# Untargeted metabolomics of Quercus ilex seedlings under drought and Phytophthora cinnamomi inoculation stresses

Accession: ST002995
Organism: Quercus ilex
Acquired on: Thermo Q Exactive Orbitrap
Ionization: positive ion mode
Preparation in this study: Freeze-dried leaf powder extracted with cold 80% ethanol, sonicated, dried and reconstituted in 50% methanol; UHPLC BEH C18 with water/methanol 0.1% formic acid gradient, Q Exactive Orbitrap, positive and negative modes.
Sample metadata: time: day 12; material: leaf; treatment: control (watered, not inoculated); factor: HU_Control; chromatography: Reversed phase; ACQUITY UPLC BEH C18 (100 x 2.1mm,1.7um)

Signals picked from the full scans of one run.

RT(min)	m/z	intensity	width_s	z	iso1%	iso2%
7.23	115.039	2.5e6	3	-	-	-
7.24	947.407	4.7e6	3	1	47	16
7.24	482.190	3.3e6	3	2	51	-
7.24	463.216	2.6e6	3	1	29	-
7.24	513.266	1.9e6	3	1	28	-
7.24	533.189	1.8e6	4	1	25	-
7.24	133.049	1.7e6	2	-	-	-
7.24	331.174	1.7e6	3	1	21	-
7.24	475.200	1.6e6	3	2	54	-
7.24	137.132	3.8e6	4	1	12	-
7.24	265.104	2.6e6	3	1	17	-
7.24	129.054	2.1e6	5	-	-	-
7.24	363.310	1.3e6	4	-	-	-
7.25	183.138	4.8e6	4	1	12	-
7.25	385.292	4.8e6	4	1	22	-
7.25	223.130	4.3e6	3	1	12	-
7.25	165.127	1.3e6	4	-	-	-
7.25	193.119	9.8e6	3	1	11	-
7.25	466.264	9.7e6	4	1	25	5
7.25	113.059	1.7e6	6	-	-	-
7.25	317.195	1.4e6	4	-	-	-
7.26	221.153	2.6e6	3	1	17	-
7.26	279.156	2.5e6	3	1	16	-
7.26	344.148	2.4e6	2	2	44	-
7.26	383.276	8.3e6	4	1	23	-
7.26	253.143	6.8e6	4	1	16	-
7.26	271.153	4.2e6	3	1	15	-
7.26	235.132	2.5e6	4	1	16	-
7.27	395.240	4.5e6	3	1	21	-
7.27	351.141	2.2e6	3	1	20	-
7.27	191.104	2.0e6	3	-	-	-
7.27	286.049	1.7e6	3	-	-	-
7.27	235.093	1.5e6	3	-	-	-
7.27	204.159	1.3e6	3	-	-	-
7.27	127.111	1.2e7	3	1	9	-
7.27	151.111	1.2e7	3	1	12	-
7.27	107.085	6.5e6	3	1	9	-
7.27	231.096	4.6e6	3	1	14	-
7.27	255.107	2.3e6	3	1	15	24
7.27	135.080	2.0e6	4	-	-	-
7.27	289.057	1.7e6	3	-	-	-
7.27	288.180	1.5e6	4	-	-	-
7.28	237.148	2.6e6	3	1	16	-
7.28	272.070	1.6e6	3	-	-	-
7.28	259.130	1.5e6	3	-	-	-
7.28	553.262	1.5e6	3	1	29	-
7.28	575.245	4.1e6	3	1	31	-
7.28	423.234	1.9e6	3	1	23	-
7.28	291.053	1.3e6	3	-	-	-
7.29	224.128	2.8e6	3	1	14	-
7.29	570.290	1.4e6	3	1	34	-
7.29	241.140	1.3e6	3	-	-	-
7.30	515.224	9.8e6	3	1	28	5
7.30	123.044	8.0e6	3	1	7	-
7.30	545.234	5.4e6	3	1	28	-
7.30	543.240	2.2e6	3	1	29	-
7.30	510.269	2.1e6	3	1	32	-
7.30	411.198	2.0e6	4	1	25	-
7.30	105.033	1.7e6	3	-	-	-
7.30	533.235	1.6e6	4	1	29	-
7.30	543.313	1.6e6	12	1	26	-
7.30	487.215	1.4e6	3	1	28	-
7.32	367.151	6.3e6	3	1	25	-
7.32	125.986	5.8e6	13	-	-	-
7.32	265.104	1.8e6	3	-	-	-
7.32	327.158	1.4e6	3	1	23	-
7.32	517.204	1.3e6	4	1	30	-
7.33	513.266	1.7e6	4	-	-	-
7.34	644.950	2.0e6	3	2	70	-
7.36	494.259	3.5e6	4	1	27	-
7.37	129.054	2.4e6	104	-	-	-
7.37	517.240	1.5e6	3	1	30	-
7.37	517.261	1.9e6	3	1	30	-
7.37	441.245	1.8e6	8	1	25	-
7.37	268.188	1.3e6	3	1	15	-
7.38	483.219	1.9e6	5	1	27	-
7.39	193.120	1.2e7	3	1	10	-
7.39	383.276	7.2e6	4	1	21	-
7.39	255.090	2.6e6	3	1	12	-
7.39	659.136	3.3e6	3	1	35	9
7.39	249.109	2.7e6	4	1	13	-
7.39	277.177	1.8e6	4	1	16	-
7.40	637.154	3.2e6	3	-	-	-
7.40	457.203	2.9e6	3	1	24	-
7.41	531.276	1.5e6	4	1	31	-
7.41	317.195	1.4e6	4	1	19	-
7.41	577.224	1.4e6	3	1	34	-
7.41	471.219	1.0e7	6	1	23	5
7.41	251.161	3.4e6	3	1	14	-
7.42	213.146	4.8e6	3	1	11	-
7.42	231.135	2.4e6	3	1	15	-
7.42	547.344	4.2e6	6	1	33	-
7.42	499.250	1.7e6	4	1	25	-
7.42	525.362	1.4e6	6	1	28	-
7.44	439.193	2.0e6	4	1	22	-
7.45	125.986	6.4e6	8	-	-	-
7.46	238.177	5.7e6	3	1	12	-
7.46	177.163	1.7e6	4	-	-	-
7.46	216.195	4.0e6	3	1	12	-
7.46	423.234	1.5e6	5	1	24	-
7.47	701.492	3.4e6	3	2	80	-
7.47	690.501	1.4e6	3	2	72	-
7.47	679.510	1.3e6	3	2	88	-
7.47	683.324	4.5e6	2	1	34	8
7.47	485.235	4.0e6	4	1	25	-
7.47	249.109	1.9e6	3	1	13	-
7.47	480.279	1.9e6	3	1	22	-
7.48	123.117	1.1e7	3	1	10	-
7.48	477.138	6.7e6	3	1	26	5
7.48	348.201	6.7e6	3	1	19	-
7.48	151.111	4.4e6	3	1	10	-
7.48	313.164	3.9e6	3	1	18	-
7.48	482.259	3.8e6	3	1	22	-
7.48	415.127	3.4e6	3	1	20	-
7.48	183.138	2.4e6	3	1	11	-
7.48	169.122	2.4e6	4	1	11	-
7.48	331.174	2.3e6	3	1	21	-
7.48	369.130	1.4e6	3	1	19	-
7.48	376.232	1.3e6	3	-	-	-
7.48	499.120	2.1e6	3	1	28	-
7.49	385.292	3.1e6	4	1	22	-
7.50	231.099	6.8e6	5	1	11	-
7.50	547.214	5.4e6	3	1	30	6
7.50	573.266	1.4e6	3	1	31	-
7.51	541.224	4.5e6	3	1	26	-
7.52	125.986	6.2e6	4	-	-	-
7.52	527.245	2.3e6	4	1	28	-
7.52	341.266	2.1e6	3	1	23	-
7.52	439.229	2.1e6	4	1	28	-
7.53	188.200	2.7e6	3	1	13	-
7.53	507.183	2.0e6	3	1	27	-
7.54	125.986	6.7e6	5	-	-	-
7.54	485.201	1.9e6	3	1	26	-
7.54	223.096	8.0e6	3	1	13	-
7.54	466.264	3.6e6	4	1	23	8
7.54	137.132	2.3e6	6	-	-	-
7.54	609.287	1.6e6	3	1	38	-
7.54	268.154	1.3e6	3	-	-	-
7.55	177.054	1.2e7	3	1	11	-
7.55	149.023	9.3e6	3	1	8	-
7.55	531.276	4.3e6	3	1	25	5
7.55	163.039	2.4e6	3	-	-	-
7.55	537.266	2.2e6	4	1	29	-
7.55	181.049	2.0e6	3	-	-	-
7.55	547.344	5.1e6	6	1	27	-
7.56	525.362	1.9e6	6	1	34	-
7.56	515.282	2.3e6	3	1	27	-
7.58	383.276	5.9e6	5	1	21	-
7.58	758.034	3.4e6	4	2	87	-
7.58	413.214	1.9e6	4	1	20	-
7.59	293.172	4.8e6	3	1	16	-
7.59	547.214	3.3e6	3	1	26	-
7.59	334.222	2.4e6	3	1	16	-
7.60	203.179	6.8e6	3	1	17	-
7.60	423.234	6.3e6	3	1	23	-
7.62	181.122	1.0e7	3	1	12	-
7.62	199.133	7.0e6	3	1	12	-
7.62	279.193	2.2e6	4	1	16	-
7.62	639.298	2.9e6	3	1	29	8
7.62	213.148	2.3e6	3	1	14	-
7.63	353.156	1.3e6	3	1	19	-
7.64	515.282	2.2e6	3	-	-	-
7.65	263.164	4.8e6	3	1	17	-
7.65	491.224	1.8e6	3	1	29	-
7.65	195.174	1.5e6	3	1	15	-
7.67	545.328	2.2e6	4	1	27	-
7.67	814.576	2.1e6	4	2	109	-
7.69	180.135	8.0e6	3	1	10	-
7.69	313.140	1.8e6	3	1	18	-
7.69	763.162	2.1e6	3	1	44	14
7.69	741.180	1.5e6	3	1	48	12
7.70	383.276	4.1e6	4	1	22	-
7.71	223.130	2.0e6	3	1	12	-
7.71	485.235	1.4e6	3	1	26	-
7.72	589.263	1.3e6	3	1	32	-
7.74	233.151	3.2e6	3	1	14	-
7.74	175.148	1.4e6	3	1	13	-
7.74	501.266	1.4e6	4	1	26	-
7.75	459.219	2.3e6	3	1	23	-
7.76	701.146	1.9e6	4	1	36	10
7.76	407.257	1.7e6	4	1	32	-
7.77	423.234	3.4e6	4	1	24	-
7.77	203.179	3.2e6	4	1	16	-
7.77	555.277	1.7e6	6	1	28	-
7.77	279.193	3.9e6	5	1	17	-
7.77	221.190	1.3e6	5	-	-	-
7.79	545.329	1.8e6	5	1	28	-
7.80	541.297	1.9e6	3	1	29	-
7.80	437.214	1.4e6	4	1	24	-
7.80	535.250	1.6e6	3	1	32	-
7.80	601.261	1.3e6	3	1	38	-
7.81	763.162	2.2e6	3	1	44	13
7.81	741.180	1.6e6	3	1	47	13
7.82	245.151	3.8e6	3	1	17	-
7.82	205.158	1.6e6	3	1	18	-
7.82	268.188	1.6e6	3	1	14	-
7.84	473.235	1.4e6	5	1	22	-
7.84	543.313	1.3e6	6	1	29	-
7.84	231.135	2.1e6	3	1	14	-
7.84	165.127	1.3e6	3	-	-	-
